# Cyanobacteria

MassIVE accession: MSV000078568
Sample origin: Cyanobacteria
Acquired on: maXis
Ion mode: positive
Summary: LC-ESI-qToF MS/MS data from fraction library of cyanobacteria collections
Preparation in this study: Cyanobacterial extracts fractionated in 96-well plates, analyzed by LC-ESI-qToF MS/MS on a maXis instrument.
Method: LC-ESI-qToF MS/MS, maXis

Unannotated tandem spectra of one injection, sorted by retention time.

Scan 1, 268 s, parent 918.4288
- 227.0873 / 322
- 295.1601 / 369
- 319.1434 / 269
- 378.8661 / 335
- 425.8556 / 262
- 453.2590 / 362
- 470.1207 / 409
- 503.5166 / 315
- 563.2678 / 255
- 565.9560 / 443
- 595.7394 / 255
- 606.2688 / 282
- 608.8100 / 409
- 625.2780 / 329
- 658.6740 / 255
- 677.9789 / 483
- 690.5884 / 423
- 714.6765 / 383
- 754.0292 / 309
- 776.7086 / 342
- 789.9897 / 731
- 824.4295 / 463
- 831.6630 / 342
- 841.7667 / 423
- 851.8036 / 309
- 864.7890 / 315
- 880.6818 / 322
- 918.4257 / 1000

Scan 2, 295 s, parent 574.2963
- 110.0617 / 32
- 131.0485 / 56
- 147.0705 / 32
- 176.0267 / 35
- 182.0988 / 34
- 216.1367 / 83
- 218.0348 / 34
- 218.9144 / 30
- 244.0913 / 36
- 244.1294 / 41
- 248.1817 / 31
- 266.1126 / 32
- 267.1136 / 31
- 267.1819 / 40
- 277.2031 / 34
- 374.2413 / 74
- 379.8394 / 34
- 381.3887 / 33
- 396.2267 / 105
- 403.3219 / 36
- 404.9143 / 45
- 466.7783 / 31
- 482.2862 / 31
- 500.4891 / 44
- 506.9841 / 35
- 514.9879 / 34
- 572.2836 / 32
- 574.2880 / 1000

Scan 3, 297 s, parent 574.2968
- 131.0541 / 338
- 135.0529 / 318
- 203.0686 / 338
- 216.1397 / 371
- 217.1340 / 325
- 239.1106 / 417
- 244.1247 / 530
- 248.1713 / 649
- 249.1809 / 636
- 266.1093 / 331
- 266.1873 / 391
- 286.8524 / 325
- 287.1794 / 311
- 288.9258 / 311
- 356.9032 / 318
- 357.2153 / 305
- 370.1818 / 351
- 374.2448 / 1000
- 396.2220 / 570
- 397.2146 / 344
- 432.3493 / 338
- 441.8405 / 338
- 452.8272 / 338
- 459.2962 / 351
- 461.1792 / 358
- 555.2244 / 344
- 571.2971 / 589
- 572.2502 / 311

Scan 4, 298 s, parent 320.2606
- 152.0920 / 67
- 162.9745 / 55
- 183.9270 / 71
- 232.0662 / 59
- 249.1044 / 70
- 258.9247 / 68
- 259.9634 / 70
- 277.2163 / 51
- 279.2248 / 50
- 280.9068 / 45
- 299.9564 / 64
- 301.1192 / 45
- 302.8763 / 55
- 305.1805 / 50
- 318.2454 / 61
- 320.2560 / 1000

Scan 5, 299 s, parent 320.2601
- 153.0853 / 48
- 162.9753 / 45
- 185.1003 / 63
- 198.9516 / 42
- 232.9311 / 52
- 238.9628 / 62
- 240.9051 / 54
- 241.1183 / 54
- 254.1018 / 59
- 255.9039 / 45
- 259.1521 / 51
- 260.0661 / 48
- 262.0438 / 45
- 278.7494 / 39
- 279.0452 / 39
- 282.1691 / 51
- 290.8675 / 54
- 294.1865 / 61
- 304.2077 / 52
- 318.2421 / 63
- 320.2562 / 1000

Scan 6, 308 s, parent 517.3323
- 136.1165 / 33
- 181.0860 / 69
- 197.1980 / 32
- 198.1074 / 36
- 226.9553 / 37
- 262.2176 / 32
- 278.1345 / 281
- 279.1385 / 76
- 280.1358 / 34
- 289.2267 / 37
- 291.1559 / 46
- 330.8506 / 37
- 385.2773 / 52
- 394.8368 / 36
- 401.2761 / 54
- 422.6701 / 34
- 424.8949 / 34
- 430.7570 / 32
- 457.1528 / 31
- 457.3392 / 113
- 458.3443 / 50
- 459.3482 / 31
- 466.2430 / 54
- 474.8188 / 39
- 498.5624 / 40
- 514.2650 / 41
- 515.3250 / 56
- 517.3255 / 1000

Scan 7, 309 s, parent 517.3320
- 116.0694 / 233
- 122.0586 / 183
- 137.9969 / 267
- 154.1212 / 317
- 181.0843 / 511
- 182.0879 / 233
- 240.0963 / 214
- 267.2467 / 267
- 278.1340 / 1000
- 279.1452 / 450
- 290.2114 / 202
- 296.8722 / 202
- 317.2333 / 210
- 334.2961 / 225
- 336.9934 / 179
- 368.9447 / 233
- 377.2600 / 172
- 401.2667 / 279
- 447.8598 / 244
- 457.3355 / 286
- 464.4630 / 202
- 467.2313 / 195
- 471.3172 / 210
- 476.2815 / 229
- 502.7665 / 176
- 507.5081 / 202
- 510.0041 / 195
- 514.2018 / 183

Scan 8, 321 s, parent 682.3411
- 143.0886 / 368
- 214.0765 / 382
- 220.0938 / 290
- 238.1014 / 888
- 335.0708 / 382
- 336.9315 / 355
- 338.1545 / 566
- 357.1625 / 322
- 371.1501 / 388
- 404.4736 / 434
- 445.0928 / 309
- 454.2936 / 368
- 477.3638 / 428
- 478.0207 / 336
- 500.3063 / 296
- 535.2615 / 994
- 535.3104 / 342
- 536.2613 / 1000
- 551.8013 / 342
- 564.8420 / 329
- 567.3186 / 296
- 575.5972 / 316
- 581.2743 / 296
- 583.2770 / 303
- 586.2803 / 375
- 598.2684 / 355
- 610.3138 / 342
- 625.3179 / 309

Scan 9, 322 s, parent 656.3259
- 143.0910 / 169
- 216.1404 / 136
- 224.0954 / 125
- 250.1075 / 154
- 265.1427 / 175
- 266.1181 / 341
- 273.1189 / 154
- 324.1260 / 139
- 324.1570 / 285
- 325.1466 / 131
- 348.8686 / 163
- 355.1621 / 1000
- 356.1572 / 332
- 396.1948 / 131
- 417.1402 / 169
- 495.2177 / 125
- 524.7626 / 196
- 537.8509 / 131
- 555.2673 / 288
- 556.2581 / 573
- 569.1027 / 157
- 570.2856 / 157
- 586.4396 / 193
- 593.0904 / 154
- 605.9801 / 136
- 610.7517 / 133
- 612.7307 / 142
- 632.3855 / 142

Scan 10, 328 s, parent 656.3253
- 134.0987 / 211
- 135.0991 / 75
- 180.1020 / 80
- 223.0882 / 72
- 224.0892 / 421
- 225.0935 / 113
- 246.1446 / 77
- 266.1142 / 276
- 266.1515 / 79
- 273.1169 / 98
- 283.1094 / 102
- 323.1111 / 114
- 324.1419 / 604
- 325.1397 / 98
- 355.1624 / 1000
- 356.1629 / 436
- 359.2117 / 80
- 377.1698 / 75
- 396.1661 / 106
- 407.0074 / 76
- 455.2099 / 155
- 539.5229 / 76
- 555.2660 / 466
- 556.2620 / 640
- 557.2649 / 318
- 584.3110 / 110
- 624.2849 / 90
- 626.3437 / 88

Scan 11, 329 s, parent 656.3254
- 135.1013 / 113
- 212.0949 / 113
- 224.0885 / 565
- 226.0925 / 189
- 239.1103 / 119
- 266.1205 / 146
- 296.0735 / 129
- 299.1844 / 104
- 310.1275 / 136
- 323.1357 / 111
- 324.1431 / 569
- 325.1435 / 146
- 355.1611 / 1000
- 356.1642 / 147
- 357.1754 / 104
- 361.2172 / 106
- 396.1767 / 130
- 442.2124 / 106
- 455.2834 / 125
- 456.2179 / 263
- 457.2250 / 104
- 510.7997 / 113
- 555.2645 / 695
- 556.2705 / 660
- 557.2736 / 263
- 558.2687 / 151
- 578.0297 / 104
- 588.7933 / 129

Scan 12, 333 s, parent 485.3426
- 130.0418 / 239
- 149.0977 / 272
- 168.9226 / 250
- 190.8717 / 267
- 208.2117 / 239
- 221.1493 / 256
- 284.0681 / 272
- 284.8872 / 294
- 305.1813 / 328
- 320.1649 / 395
- 334.2263 / 283
- 334.7250 / 361
- 334.8488 / 256
- 356.7942 / 267
- 371.2807 / 228
- 372.2939 / 272
- 388.2840 / 1000
- 388.8959 / 289
- 389.2871 / 272
- 391.2465 / 483
- 407.2525 / 250
- 408.1326 / 239
- 417.2541 / 289
- 418.2625 / 239
- 418.8982 / 317
- 421.8935 / 267
- 443.3647 / 256
- 465.3646 / 289

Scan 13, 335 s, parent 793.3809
- 141.0700 / 98
- 156.0607 / 111
- 181.1277 / 71
- 182.1640 / 71
- 211.0702 / 71
- 232.0964 / 89
- 239.0889 / 125
- 268.1814 / 74
- 273.0863 / 79
- 278.0795 / 95
- 285.0887 / 133
- 348.2188 / 70
- 366.1745 / 72
- 383.1880 / 82
- 463.2767 / 126
- 510.2831 / 111
- 560.2911 / 70
- 592.3259 / 92
- 643.3329 / 91
- 660.3556 / 106
- 687.3349 / 91
- 731.3826 / 161
- 743.3827 / 522
- 744.3813 / 300
- 745.4002 / 74
- 775.3527 / 287
- 776.3555 / 97
- 793.3694 / 1000

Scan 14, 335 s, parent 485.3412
- 130.0349 / 63
- 174.0359 / 51
- 305.1823 / 70
- 309.1080 / 51
- 320.8983 / 53
- 365.1307 / 63
- 370.2676 / 36
- 371.1615 / 56
- 371.2612 / 50
- 373.2812 / 47
- 388.0522 / 52
- 388.2819 / 262
- 389.2781 / 58
- 390.2855 / 69
- 397.8443 / 48
- 401.2378 / 53
- 407.1799 / 45
- 408.1806 / 65
- 416.8636 / 44
- 417.1521 / 61
- 419.1646 / 70
- 457.3317 / 52
- 459.3514 / 61
- 467.3242 / 50
- 469.7798 / 58
- 483.2435 / 63
- 485.3351 / 1000

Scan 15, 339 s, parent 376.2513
- 152.0666 / 1000
- 159.0400 / 479
- 159.0676 / 593
- 161.1301 / 552
- 180.0848 / 656
- 183.1182 / 511
- 201.1278 / 573
- 201.1613 / 656
- 208.0998 / 854
- 222.9051 / 573
- 242.1116 / 531
- 255.2105 / 500
- 273.0602 / 479
- 281.9120 / 666
- 284.2058 / 584
- 285.2188 / 584
- 286.2243 / 521
- 290.1994 / 531
- 296.1974 / 469
- 301.2058 / 489
- 312.9308 / 479
- 320.8956 / 542
- 330.2758 / 709
- 332.8707 / 469
- 332.9324 / 791
- 335.9097 / 511
- 336.2453 / 479
- 365.6610 / 698

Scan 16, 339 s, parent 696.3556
- 218.9204 / 81
- 252.1135 / 85
- 261.1459 / 65
- 268.1361 / 89
- 305.1703 / 96
- 335.2206 / 73
- 337.2351 / 109
- 352.1628 / 67
- 384.2316 / 62
- 414.2553 / 63
- 424.9079 / 65
- 449.0786 / 65
- 452.2305 / 76
- 464.2029 / 73
- 505.2739 / 93
- 507.4102 / 75
- 508.8145 / 60
- 549.2776 / 145
- 556.7876 / 67
- 566.1205 / 63
- 581.3015 / 67
- 602.0917 / 78
- 624.5823 / 78
- 647.3636 / 98
- 651.7971 / 60
- 670.3263 / 72
- 683.2551 / 80
- 696.3464 / 1000

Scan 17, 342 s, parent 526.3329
- 134.0948 / 72
- 149.0929 / 59
- 174.0257 / 66
- 207.1019 / 59
- 217.1958 / 65
- 245.1935 / 95
- 264.1587 / 71
- 270.1246 / 66
- 284.1992 / 81
- 300.9179 / 98
- 318.2415 / 65
- 348.8875 / 78
- 356.2146 / 78
- 358.0061 / 76
- 362.1605 / 76
- 373.2087 / 65
- 373.2856 / 71
- 395.2709 / 114
- 396.2705 / 72
- 407.3131 / 63
- 431.9815 / 68
- 441.9247 / 91
- 447.8607 / 62
- 451.2907 / 164
- 459.3095 / 92
- 471.0022 / 73
- 483.8833 / 66
- 526.3252 / 1000

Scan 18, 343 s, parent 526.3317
- 97.0648 / 53
- 140.0788 / 57
- 166.0482 / 70
- 180.0635 / 57
- 183.1103 / 63
- 193.0808 / 62
- 203.1823 / 53
- 214.8755 / 47
- 253.1323 / 70
- 253.1576 / 64
- 285.0689 / 53
- 302.1670 / 56
- 304.1248 / 52
- 332.8672 / 56
- 362.3235 / 61
- 374.8177 / 53
- 396.4687 / 62
- 416.1494 / 58
- 430.2211 / 53
- 436.2902 / 62
- 439.8060 / 62
- 447.3765 / 66
- 449.1547 / 72
- 451.2849 / 157
- 458.1331 / 53
- 483.0607 / 69
- 504.2055 / 64
- 526.3248 / 1000

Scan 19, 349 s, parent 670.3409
- 176.1115 / 680
- 190.1248 / 773
- 228.9843 / 787
- 238.1076 / 587
- 251.1319 / 640
- 264.1330 / 693
- 265.1367 / 614
- 266.1098 / 707
- 338.1581 / 1000
- 355.1697 / 720
- 430.2915 / 600
- 440.8629 / 867
- 456.2098 / 600
- 462.7800 / 614
- 513.9504 / 693
- 517.3083 / 747
- 522.2543 / 574
- 526.2874 / 640
- 538.2720 / 627
- 571.2709 / 733
- 587.2603 / 574
- 587.4774 / 800
- 605.9616 / 720
- 610.2856 / 800
- 619.6881 / 773
- 637.4216 / 574
- 667.4393 / 627
- 668.7253 / 627

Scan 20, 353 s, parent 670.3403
- 134.0933 / 12
- 156.0830 / 17
- 167.0961 / 13
- 199.1173 / 15
- 238.1043 / 54
- 244.1340 / 14
- 258.2815 / 14
- 266.1114 / 15
- 273.1153 / 12
- 294.1729 / 13
- 307.1343 / 13
- 338.1538 / 86
- 338.2298 / 13
- 339.1596 / 16
- 341.7970 / 12
- 354.1525 / 12
- 355.1621 / 91
- 356.1649 / 23
- 437.1757 / 13
- 438.2127 / 18
- 558.2394 / 12
- 569.2873 / 59
- 570.2812 / 53
- 571.2820 / 13
- 572.2729 / 12
- 638.3067 / 17
- 651.0195 / 13
- 670.3304 / 1000

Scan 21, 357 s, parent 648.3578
- 126.9219 / 25
- 134.0934 / 46
- 143.0697 / 20
- 158.1052 / 24
- 162.0941 / 24
- 170.1199 / 34
- 199.1287 / 23
- 201.1164 / 24
- 223.1280 / 27
- 229.1185 / 22
- 243.9359 / 22
- 244.1331 / 1000
- 245.1356 / 225
- 246.1376 / 52
- 316.1751 / 24
- 317.1771 / 23
- 362.1982 / 22
- 374.1858 / 23
- 405.2235 / 581
- 405.7239 / 29
- 406.2272 / 144
- 407.2240 / 29
- 408.2293 / 52
- 432.7635 / 22
- 479.2709 / 26
- 514.8030 / 21
- 524.7128 / 22
- 565.9879 / 23

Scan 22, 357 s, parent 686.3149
- 133.9796 / 590
- 134.0372 / 731
- 155.0990 / 526
- 166.0892 / 834
- 178.1217 / 782
- 210.1144 / 718
- 213.1139 / 615
- 247.1357 / 526
- 295.1775 / 641
- 335.2534 / 628
- 392.2906 / 526
- 477.8254 / 461
- 485.8948 / 449
- 500.8589 / 590
- 550.9839 / 769
- 555.7173 / 487
- 582.2734 / 577
- 595.1282 / 449
- 596.7930 / 410
- 597.5633 / 461
- 600.2178 / 577
- 612.2877 / 602
- 623.4734 / 461
- 642.6677 / 539
- 680.0281 / 628
- 683.3460 / 552
- 684.3563 / 1000
- 684.4156 / 474

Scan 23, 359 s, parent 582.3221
- 133.0848 / 59
- 196.1384 / 80
- 215.1437 / 56
- 221.8513 / 70
- 246.1197 / 61
- 249.1186 / 67
- 250.1232 / 57
- 301.1372 / 60
- 328.8483 / 72
- 334.2226 / 83
- 349.1757 / 114
- 369.1763 / 150
- 373.3006 / 83
- 380.6621 / 57
- 383.1984 / 57
- 399.0165 / 72
- 437.1923 / 68
- 465.2014 / 98
- 469.2266 / 168
- 510.2922 / 65
- 517.4659 / 57
- 532.8038 / 67
- 541.5684 / 59
- 545.9449 / 63
- 562.7345 / 63
- 580.1235 / 67
- 580.1714 / 65
- 582.3163 / 1000

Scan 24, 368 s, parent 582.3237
- 112.0773 / 60
- 166.0891 / 72
- 192.1415 / 64
- 196.1313 / 139
- 196.1762 / 63
- 202.0178 / 65
- 218.1159 / 61
- 236.1255 / 65
- 249.1197 / 223
- 250.1254 / 71
- 293.2452 / 65
- 306.8867 / 70
- 341.1822 / 61
- 342.1946 / 61
- 349.1730 / 1000
- 350.1783 / 218
- 351.1866 / 117
- 369.1791 / 252
- 370.1764 / 100
- 387.1900 / 179
- 388.1905 / 143
- 394.3272 / 68
- 401.9680 / 62
- 462.2579 / 102
- 463.2580 / 84
- 469.2324 / 403
- 470.2324 / 99
- 579.7958 / 61

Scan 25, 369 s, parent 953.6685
- 226.9525 / 23
- 320.2469 / 39
- 349.1687 / 29
- 350.1785 / 21
- 387.1963 / 35
- 394.3306 / 42
- 395.3285 / 43
- 462.2590 / 33
- 520.8718 / 22
- 565.0032 / 23
- 582.3145 / 1000
- 583.3178 / 447
- 584.3198 / 101
- 755.3337 / 25

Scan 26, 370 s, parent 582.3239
- 126.0511 / 11
- 141.0509 / 11
- 196.1346 / 24
- 226.1049 / 14
- 236.0892 / 19
- 249.1206 / 79
- 267.1305 / 18
- 284.1253 / 12
- 285.2637 / 10
- 339.1897 / 16
- 341.1880 / 10
- 349.1725 / 285
- 349.2230 / 12
- 350.1773 / 67
- 365.1692 / 18
- 366.1696 / 13
- 369.1784 / 80
- 370.1794 / 34
- 387.1878 / 60
- 445.8453 / 12
- 462.2574 / 28
- 463.2549 / 10
- 469.2317 / 85
- 470.2357 / 14
- 554.3249 / 15
- 555.3067 / 13
- 579.3285 / 12
- 582.3152 / 1000

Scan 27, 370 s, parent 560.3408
- 87.9124 / 33
- 112.1115 / 87
- 131.0463 / 34
- 132.1015 / 32
- 143.0721 / 36
- 168.1386 / 59
- 169.0857 / 31
- 172.1312 / 45
- 186.1481 / 241
- 196.1326 / 490
- 197.1362 / 109
- 204.1213 / 50
- 214.1430 / 287
- 215.1456 / 45
- 216.1391 / 48
- 234.1510 / 172
- 262.1389 / 39
- 309.1749 / 33
- 317.2059 / 73
- 329.1779 / 44
- 347.1895 / 76
- 347.2318 / 65
- 362.1976 / 103
- 447.2847 / 108
- 448.2847 / 85
- 532.3375 / 135
- 533.3435 / 87
- 560.3332 / 1000

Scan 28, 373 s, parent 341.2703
- 151.9975 / 537
- 161.0897 / 435
- 174.1385 / 481
- 179.1458 / 472
- 185.0192 / 380
- 196.0595 / 445
- 196.1344 / 454
- 239.0768 / 370
- 254.0893 / 518
- 257.0419 / 435
- 258.9377 / 509
- 261.1361 / 417
- 273.9488 / 426
- 279.0620 / 491
- 291.1223 / 370
- 296.0877 / 389
- 297.8197 / 417
- 299.2159 / 370
- 300.1474 / 445
- 307.9162 / 435
- 309.1447 / 611
- 320.1602 / 1000
- 320.6673 / 657
- 321.1237 / 454
- 329.6646 / 574
- 339.1516 / 389
- 339.2480 / 435
- 339.2866 / 380

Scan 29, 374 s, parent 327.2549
- 163.1067 / 548
- 170.1146 / 524
- 171.1467 / 429
- 181.0260 / 595
- 185.0945 / 405
- 197.1199 / 607
- 205.1928 / 679
- 214.9190 / 500
- 226.1107 / 583
- 229.0893 / 571
- 235.2057 / 607
- 264.2263 / 548
- 268.8795 / 429
- 285.1055 / 691
- 285.2755 / 1000
- 286.3166 / 500
- 298.9219 / 595
- 302.0282 / 500
- 314.0300 / 548
- 317.1492 / 667

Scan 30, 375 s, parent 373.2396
- 123.1164 / 624
- 129.0518 / 570
- 218.0934 / 721
- 223.1010 / 635
- 223.1396 / 538
- 228.1684 / 527
- 267.2338 / 473
- 291.3089 / 505
- 293.1223 / 538
- 293.2110 / 538
- 301.2054 / 592
- 303.3439 / 495
- 310.3094 / 570
- 319.3035 / 473
- 322.9199 / 635
- 325.2022 / 484
- 331.2165 / 570
- 333.9315 / 732
- 334.9105 / 505
- 335.1853 / 516
- 337.3173 / 699
- 350.6598 / 559
- 354.3392 / 936
- 355.3218 / 742
- 371.1651 / 1000
- 371.2230 / 527
- 371.2722 / 527
- 371.6735 / 656

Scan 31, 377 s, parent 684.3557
- 238.1144 / 33
- 252.1199 / 122
- 253.1196 / 89
- 277.1433 / 38
- 318.7987 / 35
- 324.1450 / 37
- 325.1376 / 34
- 338.9694 / 38
- 352.1714 / 165
- 352.2334 / 41
- 354.9280 / 34
- 355.1632 / 123
- 356.1607 / 53
- 375.1678 / 40
- 376.8389 / 35
- 383.2175 / 38
- 446.1221 / 33
- 533.8195 / 34
- 569.2847 / 35
- 572.8500 / 46
- 584.2878 / 76
- 595.3267 / 40
- 597.3292 / 35
- 612.3398 / 42
- 617.8896 / 35
- 628.4923 / 38
- 669.3777 / 37
- 684.3469 / 1000

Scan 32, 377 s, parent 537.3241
- 145.1002 / 465
- 170.1016 / 495
- 188.1018 / 505
- 220.1646 / 434
- 232.9310 / 445
- 235.1354 / 485
- 248.2004 / 455
- 290.1991 / 545
- 333.2615 / 576
- 354.8680 / 545
- 355.0255 / 495
- 373.8044 / 515
- 392.8265 / 465
- 402.2950 / 505
- 415.3250 / 485
- 417.3037 / 566
- 427.3400 / 788
- 428.3255 / 727
- 440.9246 / 586
- 443.3269 / 1000
- 451.2824 / 535
- 457.3500 / 566
- 459.3643 / 465
- 460.7902 / 586
- 489.3047 / 596
- 502.5703 / 535
- 525.0724 / 606
- 534.2955 / 475

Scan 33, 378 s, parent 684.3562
- 112.0334 / 20
- 160.0759 / 19
- 239.9148 / 18
- 252.1223 / 53
- 253.1228 / 30
- 265.0361 / 18
- 265.1153 / 18
- 352.1697 / 119
- 353.1917 / 33
- 354.1829 / 17
- 355.1636 / 55
- 356.1687 / 39
- 424.2479 / 24
- 451.2165 / 18
- 455.2243 / 32
- 499.8042 / 19
- 536.7905 / 19
- 547.8215 / 18
- 569.2800 / 22
- 580.1627 / 20
- 584.2988 / 72
- 585.2943 / 31
- 609.2386 / 18
- 615.2664 / 17
- 623.3448 / 17
- 656.3022 / 25
- 682.4097 / 19
- 684.3466 / 1000

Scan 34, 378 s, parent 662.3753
- 106.0729 / 80
- 134.0961 / 65
- 158.1003 / 62
- 184.1271 / 59
- 244.1319 / 1000
- 244.1786 / 68
- 245.1367 / 184
- 309.1961 / 66
- 335.1167 / 73
- 347.0388 / 75
- 348.2857 / 59
- 364.2506 / 58
- 375.2071 / 58
- 419.2357 / 659
- 420.1461 / 66
- 420.2372 / 224
- 423.9897 / 64
- 441.2515 / 66
- 481.1860 / 61
- 506.2501 / 64
- 529.8089 / 75
- 568.2444 / 83
- 572.8082 / 84
- 582.9801 / 70
- 599.2873 / 102
- 658.4149 / 80
- 660.3723 / 59
- 662.3698 / 117

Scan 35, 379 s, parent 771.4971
- 106.9518 / 62
- 134.0857 / 69
- 273.1031 / 66
- 303.1365 / 76
- 303.2440 / 115
- 317.1773 / 82
- 329.2351 / 76
- 331.0505 / 89
- 404.1262 / 64
- 483.3009 / 78
- 500.7881 / 68
- 514.7356 / 75
- 530.0013 / 92
- 537.1641 / 85
- 543.0802 / 68
- 579.0175 / 114
- 637.3058 / 117
- 649.0160 / 73
- 667.8916 / 69
- 684.3476 / 59
- 696.8437 / 78
- 697.9211 / 82
- 699.1731 / 91
- 727.8054 / 68
- 753.4788 / 64
- 769.4332 / 69
- 771.4863 / 1000

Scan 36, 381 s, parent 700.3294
- 105.0667 / 70
- 165.9942 / 77
- 231.0668 / 51
- 252.1829 / 57
- 255.1532 / 72
- 279.1185 / 61
- 296.0980 / 61
- 312.2902 / 62
- 362.2208 / 50
- 443.2600 / 55
- 495.8293 / 73
- 531.7662 / 55
- 561.8191 / 49
- 577.0501 / 70
- 579.0359 / 68
- 594.2786 / 65
- 597.3352 / 41
- 603.1566 / 73
- 605.7545 / 69
- 610.2061 / 68
- 616.7180 / 50
- 631.9853 / 47
- 692.9499 / 47
- 698.1044 / 65
- 698.3668 / 39
- 700.3193 / 1000

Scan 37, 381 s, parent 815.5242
- 157.0982 / 1000
- 301.1366 / 918
- 310.2535 / 836
- 326.9131 / 852
- 328.1306 / 820
- 351.1587 / 771
- 352.1813 / 590
- 367.0742 / 623
- 387.2452 / 607
- 393.2964 / 754
- 439.1046 / 672
- 488.2974 / 754
- 498.4253 / 639
- 522.7631 / 656
- 552.9243 / 820
- 586.2277 / 918
- 610.8995 / 836
- 659.4205 / 639
- 684.3345 / 705
- 707.3057 / 721
- 722.7286 / 771
- 729.4377 / 836
- 769.3771 / 607
- 811.6790 / 590

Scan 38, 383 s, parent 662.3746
- 70.9283 / 21
- 116.0725 / 37
- 134.0926 / 26
- 161.1022 / 21
- 184.0971 / 21
- 184.1294 / 28
- 184.1339 / 28
- 212.1270 / 33
- 229.1058 / 54
- 244.1317 / 1000
- 245.1356 / 279
- 246.1385 / 38
- 330.1833 / 20
- 419.2389 / 644
- 420.2392 / 130
- 421.2358 / 25
- 421.3213 / 20
- 573.3029 / 28
- 596.3289 / 29
- 617.3335 / 21

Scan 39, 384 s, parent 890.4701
- 174.0361 / 67
- 206.1583 / 68
- 248.1635 / 184
- 249.1704 / 134
- 282.1627 / 64
- 285.1680 / 63
- 297.1024 / 66
- 297.1642 / 104
- 331.1560 / 60
- 355.1797 / 66
- 361.2301 / 108
- 362.2374 / 124
- 363.2414 / 106
- 394.3234 / 59
- 421.1974 / 104
- 453.2408 / 159
- 474.4206 / 59
- 484.2116 / 64
- 578.3036 / 125
- 589.7849 / 59
- 598.3225 / 77
- 609.3163 / 223
- 611.3130 / 68
- 649.2994 / 63
- 744.7189 / 78
- 774.8249 / 65
- 888.4315 / 84
- 890.4579 / 1000

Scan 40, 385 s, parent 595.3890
- 177.1138 / 651
- 186.0901 / 651
- 200.1016 / 506
- 263.1383 / 517
- 264.1521 / 629
- 272.9911 / 438
- 278.1850 / 708
- 287.1425 / 494
- 301.1436 / 461
- 308.1049 / 663
- 315.1830 / 1000
- 319.2253 / 461
- 346.2752 / 573
- 363.1883 / 843
- 364.2276 / 438
- 366.3730 / 449
- 370.8707 / 663
- 383.1884 / 562
- 408.2897 / 438
- 439.1048 / 449
- 483.2529 / 651
- 501.7280 / 449
- 505.7796 / 472
- 509.2545 / 528
- 510.4320 / 472
- 570.7804 / 438
- 571.8270 / 584
- 580.4260 / 472

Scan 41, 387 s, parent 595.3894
- 155.0667 / 505
- 168.1372 / 526
- 186.0874 / 484
- 216.9283 / 568
- 218.1230 / 632
- 231.9208 / 516
- 259.1107 / 526
- 262.9436 / 453
- 263.1328 / 853
- 319.2277 / 463
- 323.1527 / 495
- 323.1957 / 453
- 331.1753 / 568
- 360.8925 / 526
- 383.2334 / 474
- 456.2432 / 558
- 467.8067 / 505
- 476.2856 / 1000
- 483.2409 / 674
- 485.2237 / 568
- 505.3096 / 579
- 510.2725 / 526
- 514.9885 / 484
- 523.3276 / 463
- 527.1775 / 600
- 536.5134 / 790
- 545.2897 / 621
- 573.5224 / 516

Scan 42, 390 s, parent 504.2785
- 109.0638 / 662
- 163.1524 / 740
- 171.0647 / 779
- 176.0689 / 1000
- 177.1083 / 740
- 183.0912 / 649
- 200.0424 / 805
- 255.0164 / 519
- 261.9440 / 636
- 262.1792 / 688
- 263.1146 / 688
- 266.0834 / 636
- 271.1787 / 584
- 291.1935 / 584
- 324.8794 / 623
- 369.0367 / 532
- 371.2730 / 662
- 372.1747 / 597
- 382.1197 / 935
- 404.3097 / 649
- 417.2377 / 792
- 432.8792 / 571
- 440.3775 / 714
- 450.8219 / 714
- 486.3485 / 597
- 488.1785 / 597
- 488.2830 / 558
- 494.2443 / 558

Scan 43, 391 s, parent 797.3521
- 206.0291 / 590
- 239.0860 / 590
- 317.2054 / 495
- 366.9065 / 611
- 392.8702 / 484
- 422.1315 / 506
- 448.1468 / 537
- 453.1874 / 548
- 457.1406 / 537
- 497.4438 / 569
- 500.1954 / 695
- 534.6801 / 590
- 541.2861 / 526
- 552.1818 / 800
- 557.3558 / 474
- 561.2626 / 474
- 668.4054 / 590
- 670.2642 / 516
- 679.2360 / 611
- 690.7251 / 600
- 691.3896 / 495
- 711.2538 / 474
- 711.2864 / 1000
- 729.9379 / 537
- 766.2994 / 495
- 769.0626 / 495
- 779.3326 / 990
- 795.4418 / 727

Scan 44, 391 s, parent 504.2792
- 79.0732 / 129
- 127.0340 / 146
- 142.0573 / 115
- 155.0741 / 124
- 181.0797 / 135
- 185.1600 / 129
- 196.1348 / 154
- 214.9191 / 115
- 223.0877 / 132
- 238.0593 / 129
- 264.1908 / 165
- 266.1320 / 206
- 267.1364 / 148
- 274.1662 / 162
- 300.8293 / 132
- 321.1558 / 129
- 322.1517 / 132
- 359.8308 / 151
- 360.2085 / 157
- 371.2769 / 179
- 394.8373 / 118
- 411.8968 / 115
- 417.1810 / 151
- 421.2195 / 118
- 485.3289 / 124
- 501.1573 / 124
- 501.3242 / 126
- 504.2729 / 1000

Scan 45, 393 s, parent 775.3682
- 133.9933 / 98
- 166.0314 / 107
- 166.0582 / 122
- 167.0343 / 126
- 184.0414 / 162
- 185.0434 / 92
- 221.0713 / 237
- 222.0765 / 262
- 238.0744 / 102
- 239.0862 / 100
- 239.2367 / 111
- 249.0690 / 1000
- 250.0696 / 203
- 251.0604 / 96
- 267.0757 / 160
- 442.5435 / 126
- 489.2827 / 96
- 530.2065 / 115
- 546.3168 / 87
- 608.8004 / 94
- 610.2351 / 87
- 656.6887 / 143
- 739.3344 / 132
- 757.3398 / 525
- 758.3431 / 173
- 758.3860 / 89
- 759.3589 / 130
- 772.4953 / 154

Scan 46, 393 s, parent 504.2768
- 141.0910 / 198
- 155.0706 / 248
- 176.0658 / 244
- 199.0919 / 273
- 222.8989 / 236
- 223.0946 / 186
- 264.1209 / 231
- 278.2179 / 198
- 287.1345 / 281
- 327.8492 / 207
- 343.8790 / 198
- 350.1559 / 194
- 350.9012 / 190
- 353.2053 / 203
- 368.9486 / 227
- 388.0483 / 211
- 392.2429 / 298
- 399.3146 / 227
- 435.2324 / 190
- 436.8967 / 223
- 444.2366 / 203
- 448.8124 / 215
- 451.8619 / 203
- 452.8101 / 256
- 468.7840 / 190
- 488.2932 / 310
- 502.3234 / 277
- 504.2720 / 1000

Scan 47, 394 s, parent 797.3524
- 289.0621 / 235
- 314.0985 / 182
- 422.1364 / 318
- 433.1785 / 169
- 552.1736 / 416
- 556.1743 / 218
- 563.2184 / 310
- 570.1879 / 733
- 571.1880 / 173
- 649.2856 / 378
- 666.2469 / 253
- 668.2411 / 143
- 683.2748 / 265
- 684.2522 / 333
- 685.2667 / 145
- 693.2606 / 188
- 711.2653 / 527
- 712.2716 / 418
- 717.2975 / 153
- 725.2922 / 147
- 747.3004 / 253
- 765.3132 / 637
- 766.3212 / 263
- 767.3235 / 275
- 770.3426 / 214
- 779.3256 / 1000
- 780.3323 / 388
- 781.3191 / 192

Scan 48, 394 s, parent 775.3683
- 131.0490 / 60
- 133.0939 / 77
- 166.0309 / 138
- 184.0435 / 146
- 209.0702 / 132
- 211.0788 / 60
- 221.0735 / 250
- 222.0713 / 103
- 226.9523 / 57
- 237.0699 / 62
- 239.0809 / 285
- 249.0686 / 1000
- 250.0716 / 84
- 251.0722 / 97
- 267.0796 / 264
- 315.1523 / 60
- 384.1919 / 56
- 472.1769 / 56
- 612.2277 / 56
- 628.7614 / 54
- 674.8106 / 61
- 687.2292 / 58
- 739.3375 / 71
- 755.5272 / 54
- 757.3470 / 660
- 758.3397 / 294
- 759.3459 / 174
- 771.4796 / 90

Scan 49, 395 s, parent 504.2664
- 155.0640 / 616
- 171.0597 / 936
- 178.0577 / 680
- 226.9463 / 577
- 232.1024 / 782
- 235.1140 / 577
- 243.1173 / 757
- 251.0839 / 641
- 259.1071 / 551
- 262.9787 / 526
- 301.2053 / 539
- 306.8550 / 551
- 317.1765 / 577
- 359.2051 / 526
- 381.1844 / 731
- 382.1855 / 641
- 407.2119 / 590
- 419.2155 / 539
- 421.2146 / 1000
- 439.1875 / 680
- 444.2373 / 526
- 445.2227 / 846
- 445.3529 / 628
- 446.8705 / 616
- 485.3588 / 718
- 488.2975 / 590
- 493.3543 / 526
- 494.2123 / 692

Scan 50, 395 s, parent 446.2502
- 112.9387 / 1000
- 136.1211 / 875
- 157.1030 / 1000
- 180.0311 / 781
- 229.1494 / 610
- 248.2065 / 672
- 273.0070 / 735
- 288.1209 / 641
- 301.1707 / 781
- 312.1597 / 907
- 328.8228 / 672
- 332.0753 / 641
- 351.9942 / 812
- 380.7394 / 703
- 399.0837 / 719
- 408.1523 / 875
- 416.0592 / 656
- 430.9801 / 578
- 441.0874 / 547

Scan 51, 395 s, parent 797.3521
- 265.0581 / 154
- 379.0945 / 156
- 404.1183 / 206
- 422.1386 / 489
- 484.2283 / 182
- 531.2584 / 168
- 538.1611 / 232
- 556.1746 / 293
- 563.2071 / 430
- 564.2018 / 177
- 565.2249 / 177
- 570.1897 / 967
- 571.1917 / 423
- 572.1835 / 218
- 589.1980 / 246
- 631.1192 / 158
- 652.2261 / 175
- 666.2603 / 350
- 681.2424 / 170
- 684.2610 / 341
- 685.2597 / 248
- 711.2657 / 1000
- 712.2678 / 215
- 747.3167 / 222
- 765.3130 / 729
- 766.3113 / 402
- 779.3266 / 587
- 780.3306 / 478
